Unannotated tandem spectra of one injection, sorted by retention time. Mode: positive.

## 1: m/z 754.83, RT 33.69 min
549.5519 3%,
570.9084 3%,
571.5675 26%,
572.5061 9%,
695.3789 100%,
696.4348 27%

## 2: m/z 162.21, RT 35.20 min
59.9769 87%,
60.9993 5%,
85.0548 7%,
101.0128 2%,
101.9963 31%,
102.9332 100%,
104.0173 4%

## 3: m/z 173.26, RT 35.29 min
71.9910 7%,
83.9097 3%,
102.1195 3%,
115.0806 19%,
143.0091 2%,
154.0677 4%,
156.0820 100%,
157.1457 24%

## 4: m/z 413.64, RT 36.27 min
170.9554 9%,
189.0101 16%,
301.1253 100%,
302.1741 18%,
320.3827 7%

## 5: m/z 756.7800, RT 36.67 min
551.5299 5%,
552.5475 3%,
572.5211 9%,
573.5096 22%,
574.5580 9%,
695.7216 6%,
696.6582 39%,
697.4888 100%,
698.4576 31%

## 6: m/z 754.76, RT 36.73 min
549.5585 4%,
570.9252 4%,
571.5549 27%,
572.5250 10%,
694.5951 11%,
695.4661 100%,
696.5406 31%

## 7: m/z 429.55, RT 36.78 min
301.2610 24%,
310.1299 17%,
354.0655 16%,
370.1492 22%,
383.0370 14%,
387.3634 100%,
388.3435 33%,
392.9523 19%,
397.1070 33%,
411.1863 19%

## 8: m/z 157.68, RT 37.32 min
72.0739 12%,
83.9312 5%,
89.0195 100%,
111.1018 4%,
111.9713 5%,
113.0350 9%,
114.1040 15%,
125.0952 12%,
139.0980 3%,
141.1348 8%

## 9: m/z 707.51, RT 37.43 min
523.4301 30%,
571.3567 22%,
587.5180 34%,
588.4193 22%,
647.4259 100%,
661.7009 23%,
664.3986 37%,
674.4729 39%,
675.5032 46%,
677.4124 21%

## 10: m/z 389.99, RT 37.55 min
284.9622 18%,
317.3376 18%,
322.1840 17%,
328.3271 18%,
329.3969 24%,
331.2110 100%,
332.1373 20%,
343.3080 32%,
371.2285 21%,
372.2153 27%

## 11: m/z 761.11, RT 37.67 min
503.5377 24%,
504.4089 22%,
517.4033 29%,
620.5967 25%,
699.8165 49%,
700.5263 100%,
701.5601 64%,
717.5112 39%,
728.5408 27%,
729.6864 35%

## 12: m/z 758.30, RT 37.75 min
552.6035 4%,
573.4697 4%,
574.5413 20%,
575.6586 3%,
697.6906 19%,
698.4975 100%,
699.4402 26%

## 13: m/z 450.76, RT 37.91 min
337.2076 100%,
339.1637 17%,
361.1109 15%,
391.4436 22%,
405.1442 33%,
417.2034 22%,
418.2423 23%,
419.4216 34%,
432.3737 20%,
433.2796 17%

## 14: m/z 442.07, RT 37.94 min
170.9067 6%,
315.1783 34%,
316.2035 7%,
327.3072 4%,
381.3200 4%,
395.0055 5%,
399.2165 100%,
413.3629 16%,
423.0836 4%,
424.3109 8%

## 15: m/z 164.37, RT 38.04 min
59.9825 13%,
92.9957 5%,
103.0819 12%,
104.1033 15%,
105.0170 4%,
120.0152 26%,
120.9905 100%,
146.1859 3%,
147.1188 5%

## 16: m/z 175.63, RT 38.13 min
60.0448 50%,
111.9628 7%,
115.9367 52%,
129.0756 8%,
130.1150 47%,
131.0276 7%,
147.1298 8%,
157.0565 88%,
158.1418 100%,
159.1473 13%

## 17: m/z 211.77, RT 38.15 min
123.0264 44%,
151.0446 36%,
165.0569 63%,
167.0036 100%,
175.9029 31%,
179.1944 64%,
183.1513 32%,
193.1016 65%,
194.1319 86%,
195.1670 31%

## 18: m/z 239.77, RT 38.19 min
135.0177 20%,
153.0638 47%,
167.0283 27%,
171.0747 13%,
180.9626 19%,
195.1533 100%,
196.1765 19%,
207.0738 41%,
208.0041 16%,
221.1021 21%

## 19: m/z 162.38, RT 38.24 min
60.0196 89%,
85.0047 8%,
102.0536 29%,
102.9546 100%,
104.0708 4%

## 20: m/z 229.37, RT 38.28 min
111.0494 21%,
125.0722 100%,
127.0952 11%,
132.0934 11%,
139.0454 10%,
170.0553 10%,
184.0216 25%,
197.1432 11%,
211.1711 12%,
212.1718 20%

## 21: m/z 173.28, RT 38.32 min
82.9842 36%,
84.9968 25%,
112.1098 31%,
113.0690 23%,
126.9204 29%,
139.1134 33%,
141.0931 27%,
143.0013 100%,
154.1536 22%,
155.0363 74%

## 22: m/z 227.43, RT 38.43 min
141.0479 29%,
158.9337 9%,
169.1107 6%,
170.0917 4%,
181.0132 7%,
183.0034 100%,
184.0991 4%,
195.0834 15%,
209.2142 8%,
210.2138 5%

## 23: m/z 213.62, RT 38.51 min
85.1223 12%,
129.1358 50%,
138.9462 25%,
153.0688 38%,
169.0054 30%,
181.1022 100%,
183.1973 15%,
195.0603 93%,
196.0690 83%,
197.2226 16%

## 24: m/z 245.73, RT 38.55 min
85.0382 73%,
126.9689 5%,
134.1239 10%,
140.9754 14%,
177.1716 10%,
187.1352 100%,
200.0101 6%,
213.1199 6%,
227.1384 9%,
228.2650 14%

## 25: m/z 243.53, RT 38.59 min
83.0188 26%,
174.9961 61%,
175.9504 32%,
185.1419 46%,
186.0024 42%,
196.9676 33%,
198.9538 100%,
211.0999 39%,
225.0357 43%,
226.2155 52%

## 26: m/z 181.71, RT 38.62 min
112.9172 12%,
120.9684 3%,
122.9128 100%,
123.9492 5%,
136.1221 12%,
138.0827 3%,
149.0275 3%,
150.0825 3%,
163.1807 16%,
165.1527 43%

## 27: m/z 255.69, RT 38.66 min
164.8821 95%,
168.9535 54%,
195.0926 43%,
208.9964 43%,
211.0595 100%,
213.1154 46%,
219.0598 38%,
223.1175 69%,
237.2109 58%,
238.1511 43%

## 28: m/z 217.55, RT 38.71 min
84.9496 100%,
146.1931 30%,
150.1936 28%,
159.0621 59%,
171.1548 35%,
175.1645 31%,
186.0648 20%,
199.1870 37%,
200.1910 76%,
201.2178 33%

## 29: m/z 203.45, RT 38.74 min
85.0219 38%,
112.0033 13%,
129.0440 100%,
135.0087 65%,
145.0074 24%,
157.0304 18%,
158.0041 9%,
159.0436 25%,
171.1229 9%,
175.1238 25%

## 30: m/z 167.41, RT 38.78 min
69.0095 31%,
99.1185 13%,
106.9734 35%,
109.0955 26%,
120.0171 11%,
121.0454 100%,
135.0469 18%,
136.0012 11%,
149.0587 69%,
150.1637 66%

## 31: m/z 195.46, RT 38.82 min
80.9101 38%,
133.9649 38%,
134.9667 83%,
136.0851 25%,
136.9906 45%,
149.0282 58%,
163.1098 100%,
166.1813 26%,
177.0737 75%,
177.9737 82%

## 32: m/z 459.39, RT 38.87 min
235.0867 39%,
333.0786 19%,
347.1803 50%,
348.1040 22%,
369.1053 21%,
391.2476 100%,
415.0861 24%,
423.1672 19%,
427.3269 25%,
441.5019 43%

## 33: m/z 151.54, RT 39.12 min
76.0810 10%,
82.9551 76%,
90.9127 100%,
94.9506 12%,
109.0677 15%,
111.0044 11%,
121.0553 23%,
133.0010 87%,
134.0445 75%,
135.1018 45%

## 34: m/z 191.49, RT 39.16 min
122.9361 52%,
130.0523 5%,
134.1045 6%,
135.1121 3%,
145.9993 2%,
148.9772 3%,
159.1228 4%,
172.9853 34%,
173.9956 100%,
175.0167 23%

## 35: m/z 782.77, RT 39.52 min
577.6713 5%,
598.5201 3%,
599.5701 33%,
600.5773 13%,
722.4153 14%,
723.4354 100%,
724.5392 33%

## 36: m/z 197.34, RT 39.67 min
123.0071 20%,
125.0359 19%,
137.1028 13%,
151.0443 9%,
152.1166 9%,
153.0622 10%,
165.0967 24%,
179.1724 100%,
180.1560 21%,
181.0660 9%

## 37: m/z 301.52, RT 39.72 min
181.0276 16%,
197.0964 21%,
240.2881 100%,
241.2818 24%,
244.9015 19%,
255.1097 83%,
256.1520 25%,
264.8782 16%,
283.0508 36%,
284.2626 44%

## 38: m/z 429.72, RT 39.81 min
311.2259 79%,
361.1344 34%,
369.3097 32%,
382.9996 74%,
383.9997 50%,
385.2463 33%,
387.3721 100%,
397.3381 42%,
411.0688 63%,
412.2244 35%

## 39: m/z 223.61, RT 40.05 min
155.1904 21%,
163.0232 21%,
165.0494 33%,
177.0408 86%,
177.9753 16%,
178.9668 100%,
191.0925 73%,
192.2082 13%,
205.0116 29%,
206.0420 94%

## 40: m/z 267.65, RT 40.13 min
163.0813 27%,
181.0391 100%,
193.1730 20%,
207.0319 19%,
209.0970 36%,
223.0223 89%,
224.0643 16%,
235.2018 17%,
249.1219 31%,
250.0875 25%

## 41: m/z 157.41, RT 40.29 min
89.0386 33%,
96.9934 8%,
110.0877 60%,
111.1341 27%,
112.0718 9%,
114.1309 8%,
125.0176 75%,
129.0698 16%,
138.8851 100%,
140.0410 11%

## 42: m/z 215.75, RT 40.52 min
84.0358 16%,
90.0299 10%,
127.1397 18%,
136.0320 16%,
169.1066 21%,
183.0419 21%,
187.0849 10%,
196.9987 26%,
198.0195 100%,
199.0195 9%

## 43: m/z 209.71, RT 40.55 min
111.0808 28%,
146.0965 70%,
149.9169 21%,
151.0529 30%,
163.1958 20%,
166.0989 48%,
177.0784 62%,
190.9899 73%,
191.9958 100%,
193.0822 65%

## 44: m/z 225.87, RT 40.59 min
154.9143 23%,
162.1420 22%,
165.1303 28%,
181.0100 62%,
182.9865 33%,
192.9345 61%,
194.2063 25%,
207.1390 100%,
208.1011 40%,
209.1442 28%

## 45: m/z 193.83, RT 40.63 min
125.0798 19%,
133.0524 18%,
134.1523 23%,
135.0878 100%,
148.1467 22%,
149.1765 36%,
161.0506 18%,
175.0615 100%,
176.1069 83%,
177.1070 63%

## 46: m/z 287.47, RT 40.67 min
111.0136 66%,
150.9809 53%,
175.0881 38%,
197.0569 52%,
219.0405 100%,
229.1521 38%,
240.9936 87%,
243.1258 39%,
255.2456 57%,
269.3073 58%

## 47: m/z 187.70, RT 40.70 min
110.9814 33%,
123.9592 42%,
124.9760 14%,
131.1540 19%,
143.0286 19%,
155.1941 27%,
156.9117 25%,
169.0259 29%,
169.9952 30%,
171.0921 100%

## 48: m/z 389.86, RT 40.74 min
299.1537 32%,
300.0718 32%,
321.1206 43%,
329.1800 41%,
331.3162 100%,
343.1324 45%,
344.0685 40%,
357.2299 45%,
371.1542 86%,
372.1112 53%

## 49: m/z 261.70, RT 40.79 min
134.9828 20%,
200.2041 100%,
201.1696 39%,
203.0926 61%,
215.2303 25%,
216.1310 24%,
218.0565 23%,
229.2402 18%,
242.9928 59%,
244.1102 78%

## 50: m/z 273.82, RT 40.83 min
88.0523 13%,
148.0548 16%,
204.9633 17%,
212.1921 22%,
215.2080 17%,
226.8809 30%,
228.0435 46%,
241.0862 21%,
255.0595 24%,
256.2277 100%

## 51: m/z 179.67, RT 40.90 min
119.0254 52%,
120.0461 36%,
132.8714 43%,
135.0258 57%,
135.9680 60%,
137.0515 55%,
147.9752 55%,
151.1317 30%,
161.0404 100%,
162.1251 63%

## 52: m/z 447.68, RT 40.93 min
305.2310 33%,
337.2847 56%,
357.1738 54%,
387.2305 77%,
387.9553 40%,
389.3446 100%,
401.0073 64%,
402.2334 46%,
415.2977 35%,
429.9525 62%

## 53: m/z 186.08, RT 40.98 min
125.0081 19%,
126.1199 17%,
140.1341 5%,
141.0620 7%,
153.1162 46%,
154.0531 9%,
157.1317 11%,
167.0340 56%,
168.1126 100%,
169.1761 12%

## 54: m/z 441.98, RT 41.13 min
315.1180 100%,
316.2034 16%,
383.2253 12%,
395.2068 15%,
398.6690 14%,
399.3682 96%,
413.2251 23%,
423.1902 13%,
424.1393 15%,
425.1522 16%

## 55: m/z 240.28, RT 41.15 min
153.0906 45%,
167.0837 18%,
181.1463 21%,
194.9812 100%,
196.0563 21%,
207.1355 37%,
209.1199 25%,
221.1183 37%,
222.1140 21%,
223.0653 22%

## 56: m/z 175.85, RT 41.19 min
59.9578 46%,
112.1497 9%,
116.1403 45%,
128.9780 19%,
130.0353 33%,
130.9987 11%,
146.9102 14%,
157.0615 84%,
158.1108 100%,
159.1523 14%

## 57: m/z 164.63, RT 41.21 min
92.9388 2%,
120.0388 17%,
121.0313 100%,
146.1075 4%,
147.1077 11%

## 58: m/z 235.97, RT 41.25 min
133.0153 18%,
163.0331 100%,
175.1346 18%,
189.0321 20%,
190.9960 19%,
200.0879 14%,
203.1075 27%,
217.0512 48%,
218.0660 20%,
219.1340 31%

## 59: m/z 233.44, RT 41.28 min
85.0223 76%,
161.0667 17%,
164.8997 44%,
173.0961 100%,
174.1121 18%,
186.9510 36%,
189.0819 20%,
201.0601 28%,
215.0624 74%,
216.1414 37%

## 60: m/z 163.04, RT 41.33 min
61.0009 3%,
84.9495 12%,
101.9804 29%,
103.0687 100%,
104.0611 4%,
107.1371 4%,
119.9693 7%,
120.9891 14%,
144.0129 6%,
144.9631 7%

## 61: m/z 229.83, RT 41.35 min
110.9623 11%,
124.9937 100%,
127.0481 14%,
132.0745 6%,
171.2127 7%,
185.0870 11%,
197.1866 20%,
198.0945 8%,
211.1031 18%,
212.1700 19%

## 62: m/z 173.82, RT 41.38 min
84.9755 46%,
113.0401 33%,
127.1268 50%,
128.9426 39%,
130.9901 32%,
142.9612 34%,
144.1319 35%,
147.1208 27%,
154.9467 100%,
156.0253 81%

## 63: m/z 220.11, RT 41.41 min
145.0514 27%,
159.2003 15%,
163.1150 14%,
173.0373 100%,
175.1053 37%,
177.0759 21%,
191.0871 18%,
201.0958 31%,
202.0805 19%,
203.0135 21%

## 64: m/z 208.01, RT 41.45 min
146.9716 50%,
147.9855 39%,
148.9375 26%,
163.0628 100%,
165.0675 14%,
175.0003 38%,
176.1283 16%,
189.0705 41%,
190.0654 36%,
191.0404 38%

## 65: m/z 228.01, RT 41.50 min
140.9884 26%,
159.0419 8%,
169.1119 9%,
181.0359 6%,
182.9677 100%,
184.1228 4%,
195.1327 18%,
209.0193 11%,
210.0519 5%,
211.0017 3%

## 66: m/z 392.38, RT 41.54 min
149.0110 100%,
150.0991 9%,
167.1016 23%,
279.1622 34%,
280.1068 9%,
305.2025 15%,
346.0511 7%,
373.1720 6%,
374.0611 12%,
375.0912 5%

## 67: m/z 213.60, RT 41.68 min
127.0835 9%,
129.0855 11%,
139.0475 16%,
152.9689 43%,
167.0131 11%,
169.0264 24%,
180.9977 100%,
181.9660 10%,
195.0403 69%,
196.0586 23%

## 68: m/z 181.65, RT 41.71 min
121.0500 4%,
122.9383 100%,
124.1508 4%,
137.1578 4%,
138.1524 4%,
148.9384 4%,
150.0943 3%,
163.0498 29%,
164.0756 12%,
165.0177 57%

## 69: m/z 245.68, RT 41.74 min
85.0164 89%,
141.0723 51%,
177.1217 30%,
187.1271 100%,
199.0111 33%,
200.0053 27%,
201.1740 26%,
213.1217 36%,
227.0831 60%,
228.2387 43%

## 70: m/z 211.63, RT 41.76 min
114.0579 28%,
123.0300 26%,
125.1157 40%,
150.9686 22%,
164.9235 100%,
167.0282 74%,
179.1257 37%,
183.1399 13%,
193.0130 72%,
194.1357 49%

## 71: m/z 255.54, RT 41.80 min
125.0674 32%,
165.0545 42%,
182.9737 35%,
209.0452 83%,
211.0948 53%,
213.2150 31%,
223.1311 69%,
227.0054 36%,
237.0869 100%,
238.1135 32%

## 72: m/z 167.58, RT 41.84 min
68.9135 18%,
109.0462 14%,
121.9817 14%,
122.9629 22%,
135.0053 27%,
136.0964 18%,
139.1084 15%,
148.9358 94%,
150.0737 100%,
151.1363 18%

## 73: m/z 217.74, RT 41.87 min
90.9247 26%,
157.1008 30%,
159.1123 26%,
171.0998 76%,
171.9398 25%,
173.1343 45%,
189.2029 31%,
199.0529 100%,
200.0650 89%,
201.0790 40%

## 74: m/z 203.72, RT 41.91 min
84.9421 18%,
129.0897 100%,
134.9735 98%,
157.0918 54%,
158.1754 18%,
159.0629 60%,
171.0273 20%,
175.1526 75%,
185.1218 26%,
186.1163 14%

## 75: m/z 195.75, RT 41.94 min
80.9662 55%,
120.9991 40%,
134.1503 35%,
135.0417 73%,
139.1046 28%,
149.0166 41%,
151.1455 24%,
163.0239 100%,
177.1365 78%,
178.1505 86%

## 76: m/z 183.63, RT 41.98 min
59.9837 7%,
69.0580 3%,
97.1125 3%,
124.9817 100%,
136.9460 4%,
140.9972 3%,
142.1268 5%,
151.0666 6%,
165.0393 31%,
166.0928 21%

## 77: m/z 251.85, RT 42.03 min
179.0650 7%,
191.1047 8%,
192.2466 4%,
192.9828 32%,
204.9890 11%,
207.0108 100%,
208.0406 15%,
220.1303 4%,
233.0573 15%,
233.9938 39%

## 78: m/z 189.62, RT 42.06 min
126.0556 7%,
129.1456 14%,
130.1644 24%,
143.0696 21%,
145.1720 28%,
147.1598 7%,
157.0901 22%,
171.0408 53%,
172.1294 100%,
173.2088 41%

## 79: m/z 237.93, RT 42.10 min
132.9409 68%,
170.0388 68%,
176.9126 67%,
191.0194 39%,
192.0889 65%,
193.1095 42%,
195.0864 36%,
219.0216 64%,
220.0857 49%,
221.0509 100%

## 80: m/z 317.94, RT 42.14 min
166.9868 100%,
169.9901 33%,
228.1279 26%,
256.2945 49%,
270.9532 56%,
273.1380 15%,
274.2153 15%,
280.9307 22%,
299.0889 38%,
300.2236 32%

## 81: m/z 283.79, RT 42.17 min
165.0173 35%,
186.0670 30%,
197.0887 26%,
223.0398 24%,
237.0168 48%,
239.0142 46%,
239.9809 29%,
251.1470 50%,
265.1700 100%,
266.0738 60%

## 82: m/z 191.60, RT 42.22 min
62.9698 5%,
122.9984 16%,
124.0294 4%,
130.0945 7%,
145.0720 6%,
149.0724 4%,
159.0951 6%,
173.0630 45%,
174.0013 100%,
175.0938 25%

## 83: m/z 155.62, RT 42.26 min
95.0926 9%,
109.0381 4%,
109.9941 100%,
111.0019 3%,
112.0457 4%,
122.9894 6%,
126.9729 2%,
137.0434 34%,
137.9960 15%,
139.1181 3%

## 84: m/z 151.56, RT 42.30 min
82.9914 70%,
89.0179 31%,
90.9796 62%,
105.0450 14%,
107.0541 94%,
109.1500 44%,
122.9975 39%,
133.0202 100%,
134.0226 27%,
135.0186 20%

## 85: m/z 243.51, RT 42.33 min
82.9804 11%,
128.0716 35%,
140.9756 11%,
145.0130 100%,
175.0453 49%,
196.9538 22%,
198.9866 40%,
210.9767 27%,
225.0485 53%,
226.1028 14%

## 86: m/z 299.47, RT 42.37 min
181.1389 24%,
211.0361 68%,
213.0375 15%,
225.0952 24%,
239.1314 17%,
253.1001 34%,
255.0656 31%,
267.1617 22%,
271.0679 100%,
281.0756 43%

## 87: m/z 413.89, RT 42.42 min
171.0541 9%,
189.0227 10%,
301.2050 100%,
302.2891 15%,
381.2842 2%,
394.9813 2%,
396.3354 2%

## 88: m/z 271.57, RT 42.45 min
110.9384 31%,
134.9252 48%,
180.9492 27%,
203.0611 53%,
213.9927 17%,
225.0049 100%,
227.0298 16%,
239.1898 18%,
253.1069 46%,
254.1636 14%

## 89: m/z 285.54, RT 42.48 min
165.0151 28%,
198.9925 38%,
216.9972 33%,
239.0689 98%,
240.2183 53%,
241.1086 86%,
249.0186 28%,
253.2199 39%,
266.9808 100%,
268.3369 73%

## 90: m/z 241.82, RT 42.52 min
153.0712 30%,
155.1030 20%,
181.1285 50%,
195.0642 32%,
197.0621 65%,
209.0824 98%,
210.1815 31%,
223.0646 100%,
224.1164 57%,
225.0160 23%

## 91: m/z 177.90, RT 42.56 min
62.9814 19%,
131.0263 28%,
133.0548 40%,
134.0076 13%,
135.0620 24%,
145.1136 14%,
149.0528 100%,
159.0789 70%,
160.0828 56%,
161.0743 61%

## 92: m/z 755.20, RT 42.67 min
549.6099 3%,
571.5225 25%,
572.4678 10%,
695.4250 100%,
696.4886 29%

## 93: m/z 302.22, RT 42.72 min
240.2410 77%,
241.2312 32%,
245.1790 73%,
255.1827 100%,
257.0356 47%,
269.2569 36%,
271.1446 69%,
283.0618 51%,
284.1841 63%,
285.1280 81%

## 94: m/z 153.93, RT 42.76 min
69.0461 13%,
93.1009 7%,
95.0922 7%,
109.0973 10%,
111.0049 10%,
120.9639 5%,
122.1228 6%,
125.1390 6%,
135.0331 45%,
136.0990 100%

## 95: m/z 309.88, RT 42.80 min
165.0432 21%,
221.0267 26%,
249.2365 18%,
251.1457 33%,
263.0846 44%,
265.1727 32%,
266.2671 16%,
277.1783 77%,
291.2108 100%,
292.2234 26%

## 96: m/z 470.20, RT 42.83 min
171.0409 10%,
329.2460 100%,
330.1418 16%,
409.1795 31%,
423.1565 30%,
427.1550 10%,
437.3059 23%,
451.1995 40%,
452.1920 30%,
453.2658 10%

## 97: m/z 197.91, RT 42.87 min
83.0465 21%,
125.0796 31%,
130.9943 48%,
137.1139 18%,
139.1105 20%,
153.9952 24%,
165.0016 63%,
178.9921 100%,
180.0056 40%,
181.1240 17%

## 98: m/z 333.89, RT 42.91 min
185.9971 17%,
241.2747 26%,
242.1677 25%,
275.1433 27%,
286.9614 74%,
289.1631 32%,
296.9216 22%,
301.2654 25%,
315.1121 100%,
316.0491 80%

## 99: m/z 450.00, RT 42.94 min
307.2892 72%,
337.2178 100%,
359.1548 31%,
389.2107 34%,
391.2398 46%,
403.0301 74%,
413.1503 36%,
417.2327 69%,
431.3192 96%,
432.2638 46%

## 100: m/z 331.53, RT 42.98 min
219.1760 29%,
262.9264 22%,
271.0710 29%,
273.1415 61%,
284.9521 53%,
287.0499 40%,
299.2797 29%,
312.3691 66%,
313.1675 100%,
314.0768 35%

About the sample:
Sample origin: Mus musculus
Acquired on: LTQ FT
Study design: Mouse embryo tissue sections at embryonic day 12.5 or 15.5 were analysed by nanoDESI mass spectrometry with data-dependent MS/MS. Different embryonic regions (spinal cord, motor pool, limb, abdomen, trunk) and solvents were sampled, covering phospholipids and small metabolites.
Preparation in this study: Tissue sections analysed by nanospray desorption electrospray ionization (nanoDESI) on LTQ FT with data-dependent acquisition; various spray solvents (methanol, acetonitrile, acetone, ethyl acetate) and m/z ranges.
Sample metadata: material: limb tissue section; time: embryonic day 12.5
Title: mouse embryo tissue section nanoDESI data dependent collection
